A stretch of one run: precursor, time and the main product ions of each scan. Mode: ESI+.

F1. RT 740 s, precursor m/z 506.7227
226.8802 11, 266.1372 7, 268.1458 100, 269.1468 19,
341.0035 7, 342.0073 27, 342.9958 8, 423.0431 11,
424.0116 27, 425.0206 10

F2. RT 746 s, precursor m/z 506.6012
266.1702 12, 268.1756 100, 269.1530 17, 270.3372 6,
341.9948 29, 343.0823 9, 381.1533 7, 422.8533 8,
423.9519 19, 424.9056 7

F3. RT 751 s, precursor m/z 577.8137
404.1156 6, 493.1594 5, 495.1394 100, 496.1179 20,
497.1106 10, 543.0847 6, 558.9948 6, 559.2828 15,
560.4348 10, 575.3664 10

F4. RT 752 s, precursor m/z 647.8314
393.0219 67, 485.1515 64, 527.3441 56, 564.0520 66,
564.9286 99, 569.2269 100, 592.3097 65, 627.4532 100,
629.3115 52, 630.3605 61

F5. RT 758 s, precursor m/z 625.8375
221.9357 6, 222.9409 6, 266.8661 9, 477.1178 100,
478.1380 24, 479.1135 17, 543.0157 20, 543.9755 5,
544.9427 7

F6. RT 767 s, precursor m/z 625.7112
329.0396 19, 419.0153 23, 436.9036 20, 458.1779 19,
477.2415 100, 512.1362 21, 543.1860 21, 556.7094 25,
562.4485 19, 590.4126 18

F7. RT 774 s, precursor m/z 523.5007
267.0271 10, 269.0664 5, 283.1502 5, 300.8975 12,
365.0894 11, 381.1211 11, 403.0427 15, 463.1414 100,
464.1615 19, 465.0187 7

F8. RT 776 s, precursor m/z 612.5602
226.9808 40, 255.0342 89, 255.2372 54, 283.1483 100,
284.1410 59, 312.1804 57, 377.1919 36, 529.3300 32,
531.1978 30, 595.2927 85

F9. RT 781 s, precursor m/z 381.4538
137.0831 12, 160.0827 12, 189.1465 18, 193.8964 16,
197.0837 20, 239.8969 100, 309.1162 14, 339.0203 12,
363.0847 16, 363.3103 12

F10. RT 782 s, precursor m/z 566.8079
341.1999 69, 342.1675 16, 387.0968 100, 388.0555 34,
415.0429 5, 507.1024 6

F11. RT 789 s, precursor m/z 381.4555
160.8656 100, 232.0843 50, 253.0220 41, 299.1154 50,
308.0202 12, 318.1789 22, 323.8369 22, 359.4281 86,
362.3026 37, 363.1549 31

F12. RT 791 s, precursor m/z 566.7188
341.1389 81, 342.1694 16, 387.0688 100, 388.0798 40,
394.9863 5, 415.0363 10, 489.0146 4, 507.1364 16,
546.3030 6, 549.1508 11

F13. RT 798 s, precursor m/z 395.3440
251.0438 28, 253.0822 16, 269.0660 36, 293.0750 38,
307.1153 20, 311.0997 100, 312.0786 17, 325.0405 11,
377.1200 85, 378.1629 24

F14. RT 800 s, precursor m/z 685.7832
347.0283 100, 404.9893 55, 415.0721 63, 506.7396 53,
515.2656 56, 559.3031 82, 597.2618 54, 667.3431 61,
668.5651 69, 683.3630 71

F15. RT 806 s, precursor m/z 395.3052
141.9613 18, 198.1467 20, 269.1760 41, 269.9922 22,
271.1467 26, 311.0473 100, 325.1340 19, 375.1233 17,
377.1280 35, 378.0609 23

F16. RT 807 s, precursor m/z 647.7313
290.9650 18, 319.9449 17, 385.0351 49, 386.1065 20,
441.1130 100, 442.0782 38, 563.1879 24, 565.0718 20,
591.3019 49, 592.2884 22

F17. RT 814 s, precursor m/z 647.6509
290.9620 9, 328.9963 21, 347.0005 14, 385.0825 23,
385.9592 10, 390.9910 10, 441.1101 100, 442.1205 16,
591.3250 46, 592.4435 12

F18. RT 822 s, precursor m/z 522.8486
213.0531 21, 270.1616 48, 282.9475 25, 285.1470 17,
298.2482 100, 299.0841 17, 379.0472 15, 380.1041 21,
436.0885 22, 438.9951 33

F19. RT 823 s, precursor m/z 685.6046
283.1304 68, 471.1105 67, 515.2400 100, 543.1813 61,
597.1688 58, 649.3344 59, 667.3015 63, 668.3392 71,
668.5908 69, 683.3999 63

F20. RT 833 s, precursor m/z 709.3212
607.3460 12, 608.3138 13, 653.2340 13, 654.2134 5,
663.3929 43, 664.3547 17, 693.2858 100, 694.2881 53,
695.2933 11, 707.3872 5

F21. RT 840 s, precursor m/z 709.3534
571.0708 6, 607.3608 13, 608.2802 8, 653.2700 23,
654.4233 5, 663.3989 42, 664.4418 14, 693.2897 100,
694.2828 62, 695.2581 34

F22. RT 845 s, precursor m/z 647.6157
263.0626 22, 290.9213 15, 385.0020 32, 419.0063 31,
441.0748 46, 463.0995 16, 513.1598 100, 591.3528 38,
592.4058 18, 645.3845 38

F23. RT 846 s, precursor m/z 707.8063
486.9766 6, 551.2140 6, 607.2729 13, 625.3042 4,
626.2260 11, 653.2652 8, 663.4118 31, 693.2825 100,
705.5097 4

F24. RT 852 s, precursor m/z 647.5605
385.0519 5, 441.1019 18, 591.1750 9, 645.4308 100

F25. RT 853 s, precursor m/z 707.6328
487.0567 10, 571.1674 4, 607.2925 28, 653.2461 9,
663.4045 21, 677.1206 4, 693.2636 100

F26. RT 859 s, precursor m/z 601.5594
260.9016 63, 415.0909 52, 427.9600 52, 446.1173 55,
459.0971 53, 490.1359 65, 556.3580 63, 582.5916 100,
584.6476 53, 599.3348 55

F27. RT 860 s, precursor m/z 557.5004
292.9278 28, 352.8658 27, 357.9908 28, 371.0037 100,
420.9593 29, 430.9197 27, 475.0381 76, 537.4596 29,
539.1600 56, 548.3992 28

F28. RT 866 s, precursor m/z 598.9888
304.9282 34, 371.0468 55, 405.1158 35, 453.0541 32,
518.1705 100, 519.0532 68, 519.3247 37, 551.0842 31,
580.0842 40, 597.3745 58

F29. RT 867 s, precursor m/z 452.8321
172.1955 5, 185.0917 6, 244.0217 4, 310.1624 14,
312.2115 100, 313.2780 29, 407.1183 5

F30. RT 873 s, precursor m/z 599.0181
283.0226 32, 312.3657 31, 318.1359 24, 371.0073 91,
462.9594 20, 531.3029 51, 537.0847 27, 550.9904 25,
555.1160 22, 580.4218 100

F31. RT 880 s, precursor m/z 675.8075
388.9899 54, 418.9616 100, 419.8589 19, 421.9592 22,
436.5227 26, 533.2407 20, 541.2786 96, 542.2217 39,
657.2165 33, 657.4640 27

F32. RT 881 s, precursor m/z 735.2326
386.1859 30, 501.1826 67, 502.2419 31, 518.9995 19,
519.2986 50, 520.1420 31, 653.3375 100, 653.9131 23,
654.3591 90, 655.2637 24

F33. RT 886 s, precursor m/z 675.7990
335.0105 69, 505.2123 41, 541.1799 92, 543.2932 45,
544.3480 42, 545.3145 64, 585.3038 60, 645.2867 51,
656.3734 63, 673.5029 100

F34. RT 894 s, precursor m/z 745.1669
607.3055 13, 608.3656 4, 663.3824 100, 664.3799 41,
665.3688 8, 675.3826 38, 676.3763 17

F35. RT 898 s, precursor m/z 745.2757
607.2897 11, 663.3704 100, 664.4047 32, 665.4402 7,
675.3883 5

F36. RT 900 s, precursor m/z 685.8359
198.9905 33, 557.1152 32, 598.1351 59, 601.4598 100,
603.1158 40, 616.3345 49, 636.2859 97, 669.4686 32,
683.3033 53, 684.2098 50

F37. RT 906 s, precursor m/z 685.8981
386.9590 38, 429.1132 84, 466.1787 95, 596.6161 39,
603.2203 78, 604.0220 79, 615.2839 100, 629.3461 68,
667.4592 52, 683.3561 59

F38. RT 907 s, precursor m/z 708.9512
551.3058 4, 607.3466 39, 608.3325 14, 663.4097 100,
664.3779 36

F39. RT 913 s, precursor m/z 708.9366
551.2271 4, 607.3273 32, 608.3506 19, 663.4111 100,
664.3444 34

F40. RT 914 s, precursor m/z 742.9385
607.2922 34, 608.3055 12, 663.3884 100, 664.3618 43,
675.3839 4

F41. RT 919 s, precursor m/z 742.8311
607.2821 23, 608.3258 17, 663.3691 100, 664.3585 39

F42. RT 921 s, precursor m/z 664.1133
495.0807 21, 496.0969 5, 551.1648 85, 552.1893 47,
553.2140 5, 607.3073 100, 608.3049 31, 647.2687 5

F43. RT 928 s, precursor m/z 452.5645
172.0504 10, 186.9249 9, 310.1783 12, 312.2393 100,
313.2383 26

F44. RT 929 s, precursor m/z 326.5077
184.0533 18, 186.1506 100, 209.9904 4, 324.2405 7

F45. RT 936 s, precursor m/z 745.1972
372.8695 35, 486.9597 29, 662.0538 27, 663.4266 59,
664.3132 100, 665.4728 80, 675.3029 48, 728.3661 52,
742.4614 39, 743.4594 24

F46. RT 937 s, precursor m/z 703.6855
263.0144 8, 389.0080 69, 389.9863 11, 419.0072 49,
529.2097 10, 568.3031 11, 569.2520 100, 570.2626 27,
685.3818 22, 701.5558 9

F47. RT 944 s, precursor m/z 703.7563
255.0218 30, 350.0218 30, 371.0229 54, 405.4279 31,
504.3077 33, 543.3033 67, 569.2112 100, 570.3657 56,
619.3380 33, 687.3029 39

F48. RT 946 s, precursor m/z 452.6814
172.1565 7, 184.0979 10, 310.2224 9, 312.2360 100,
313.2087 36

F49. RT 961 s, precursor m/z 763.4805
561.2753 4, 562.1769 5, 680.6634 5, 681.4296 100,
682.0609 21, 682.4022 97, 682.8912 6, 683.4472 27,
684.6497 4

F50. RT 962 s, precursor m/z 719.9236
416.0842 28, 461.2093 70, 531.3032 34, 588.5532 35,
640.4279 43, 660.4283 30, 663.5221 38, 672.1972 30,
672.4072 28, 673.4423 100

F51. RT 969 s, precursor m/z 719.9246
225.1464 55, 242.9279 100, 283.1780 75, 304.9278 53,
545.4073 80, 547.2097 66, 577.5533 48, 629.3348 95,
633.2773 54, 673.6163 89

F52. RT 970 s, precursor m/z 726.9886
393.2805 13, 430.7107 18, 548.2759 16, 560.9623 14,
591.1469 12, 643.1906 12, 681.0977 19, 681.4007 100,
682.3739 21, 724.4445 17

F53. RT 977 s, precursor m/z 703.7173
418.9056 42, 503.7403 40, 525.3030 37, 540.6619 50,
569.2727 100, 570.3585 62, 575.4297 46, 620.1481 63,
621.2878 82, 643.5843 57

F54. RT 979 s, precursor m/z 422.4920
134.0209 5, 148.0818 8, 162.1153 4, 296.0916 11,
322.1739 20, 336.1146 100, 337.1093 32, 338.1283 5,
351.0505 8

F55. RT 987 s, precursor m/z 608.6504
198.9626 65, 283.2407 93, 325.3032 96, 448.0858 73,
475.0844 68, 524.7775 73, 561.3654 83, 563.1160 100,
591.6160 66, 606.2220 96

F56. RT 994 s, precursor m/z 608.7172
269.2719 25, 271.0219 21, 368.3034 33, 463.2094 21,
527.2418 31, 541.2300 33, 551.2953 26, 589.4908 22,
598.7741 27, 606.4346 100

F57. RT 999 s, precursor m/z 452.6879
172.0724 11, 310.1732 17, 312.2790 100, 313.3348 17,
326.0814 7, 405.1470 5, 421.1367 5, 435.4317 4

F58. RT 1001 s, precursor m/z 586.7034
310.9906 12, 370.9764 41, 371.4021 20, 455.1444 23,
474.1414 68, 475.1821 28, 502.9907 13, 530.2768 100,
531.1697 30, 567.2504 21

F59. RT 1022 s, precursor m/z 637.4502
344.1154 50, 379.0531 70, 405.1783 52, 463.1467 29,
553.2133 100, 555.0522 46, 579.3666 47, 617.4897 33,
619.4196 28, 635.4279 56

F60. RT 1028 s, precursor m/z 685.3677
503.8032 16, 602.0793 20, 602.5721 21, 603.9282 18,
617.4767 36, 617.7290 14, 666.6337 100, 667.5120 53,
667.9074 22, 668.4218 16

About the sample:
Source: Fungi
MS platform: amaZon X
Preparation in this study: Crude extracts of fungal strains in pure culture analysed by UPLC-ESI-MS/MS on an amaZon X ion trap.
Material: crude extract of pure fungal culture
Setting: root endosphere isolate
Method: UPLC-ESI-MS/MS, amaZon X
Project: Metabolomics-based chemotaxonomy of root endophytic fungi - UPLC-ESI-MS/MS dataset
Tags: Endophytes, Fungi
